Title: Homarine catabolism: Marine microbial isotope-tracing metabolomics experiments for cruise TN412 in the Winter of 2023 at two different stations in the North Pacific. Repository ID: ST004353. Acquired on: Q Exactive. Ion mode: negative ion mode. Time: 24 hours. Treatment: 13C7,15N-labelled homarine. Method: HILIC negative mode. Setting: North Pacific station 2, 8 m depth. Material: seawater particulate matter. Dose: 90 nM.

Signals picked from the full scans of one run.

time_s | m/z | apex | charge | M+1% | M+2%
712 | 192.077 | 5.6e4 | - | - | -
712 | 153.066 | 5.1e4 | - | - | -
712 | 136.014 | 4.7e4 | - | - | -
713 | 138.066 | 3.4e5 | - | - | -
713 | 108.056 | 2.3e5 | - | - | -
713 | 165.077 | 1.6e5 | - | - | -
713 | 164.082 | 1.4e5 | - | - | -
713 | 146.054 | 1.3e5 | - | - | -
713 | 127.050 | 1.3e5 | - | - | -
713 | 117.045 | 1.1e5 | - | - | -
713 | 84.044 | 7.8e4 | - | - | -
713 | 177.041 | 7.6e4 | - | - | -
713 | 99.055 | 6.6e4 | - | - | -
713 | 187.081 | 5.6e4 | - | - | -
713 | 112.051 | 5.6e4 | - | - | -
713 | 170.072 | 5.5e4 | - | - | -
713 | 68.024 | 5.3e4 | - | - | -
713 | 157.011 | 5.1e4 | - | - | -
714 | 107.024 | 5.5e5 | - | - | -
714 | 134.071 | 2.6e5 | - | - | -
714 | 108.039 | 1.5e5 | - | - | -
714 | 229.084 | 9.3e4 | - | - | -
714 | 108.032 | 7.1e4 | - | - | -
714 | 218.068 | 7.1e4 | - | - | -
714 | 109.051 | 6.9e4 | - | - | -
714 | 144.019 | 6.1e4 | - | - | -
714 | 187.098 | 5.8e4 | - | - | -
714 | 174.042 | 5.4e4 | - | - | -
714 | 280.104 | 4.8e4 | - | - | -
715 | 61.027 | 7.1e4 | - | - | -
715 | 145.061 | 2.5e5 | - | - | -
715 | 276.102 | 7.7e4 | - | - | -
715 | 63.999 | 7.1e4 | - | - | -
716 | 220.084 | 5.0e4 | - | - | -
716 | 91.012 | 4.9e4 | - | - | -
717 | 195.051 | 2.4e5 | - | - | -
717 | 214.080 | 9.7e4 | - | - | -
717 | 232.084 | 7.2e4 | - | - | -
717 | 242.105 | 7.1e4 | - | - | -
717 | 197.083 | 6.5e4 | - | - | -
717 | 94.963 | 5.6e4 | - | - | -
718 | 61.036 | 9.5e4 | - | - | -
718 | 206.068 | 5.4e4 | - | - | -
719 | 165.041 | 7.8e4 | - | - | -
719 | 188.954 | 5.2e4 | - | - | -
720 | 144.975 | 5.6e4 | - | - | -
721 | 190.062 | 6.5e4 | - | - | -
721 | 207.088 | 5.9e4 | - | - | -
722 | 111.055 | 4.5e5 | - | - | -
722 | 93.033 | 2.4e5 | - | - | -
722 | 164.065 | 7.4e4 | - | - | -
722 | 164.057 | 6.2e4 | - | - | -
722 | 101.035 | 5.9e4 | - | - | -
722 | 149.082 | 5.8e4 | - | - | -
722 | 141.030 | 5.7e4 | - | - | -
722 | 246.100 | 5.3e4 | - | - | -
722 | 252.100 | 4.9e4 | - | - | -
722 | 120.043 | 4.7e4 | - | - | -
723 | 255.233 | 1.3e5 | - | - | -
723 | 93.045 | 9.5e4 | - | - | -
723 | 131.045 | 7.2e4 | - | - | -
723 | 170.047 | 6.8e4 | - | - | -
723 | 139.062 | 5.5e4 | - | - | -
723 | 64.005 | 5.4e4 | - | - | -
724 | 116.024 | 3.8e5 | - | - | -
724 | 174.067 | 1.8e5 | - | - | -
724 | 211.074 | 8.8e4 | - | - | -
724 | 185.046 | 7.9e4 | - | - | -
724 | 125.071 | 7.3e4 | - | - | -
724 | 257.116 | 5.4e4 | - | - | -
724 | 227.069 | 5.4e4 | - | - | -
724 | 214.109 | 5.3e4 | - | - | -
725 | 173.046 | 2.3e5 | - | - | -
725 | 117.020 | 1.3e5 | - | - | -
725 | 176.082 | 9.8e4 | - | - | -
726 | 97.040 | 3.3e5 | - | - | -
726 | 61.998 | 1.0e5 | - | - | -
726 | 322.919 | 5.5e4 | - | - | -
726 | 134.059 | 5.5e4 | - | - | -
726 | 170.072 | 5.4e4 | - | - | -
726 | 195.067 | 5.3e4 | - | - | -
726 | 131.061 | 5.1e4 | - | - | -
726 | 153.066 | 5.1e4 | - | - | -
726 | 151.070 | 5.0e4 | - | - | -
727 | 201.078 | 1.5e5 | - | - | -
727 | 191.093 | 1.2e5 | - | - | -
727 | 226.073 | 7.5e4 | - | - | -
727 | 188.939 | 6.7e4 | - | - | -
727 | 107.060 | 5.1e4 | - | - | -
727 | 73.016 | 1.9e5 | - | - | -
727 | 141.965 | 4.7e4 | - | - | -
728 | 216.089 | 1.8e5 | - | - | -
728 | 219.088 | 5.9e4 | - | - | -
728 | 129.045 | 5.6e4 | - | - | -
729 | 61.017 | 5.0e5 | - | - | -
729 | 61.002 | 1.7e5 | - | - | -
729 | 280.906 | 7.5e4 | - | - | -
729 | 141.020 | 4.9e4 | - | - | -
730 | 304.921 | 5.5e4 | - | - | -
731 | 121.029 | 4.3e5 | - | - | -
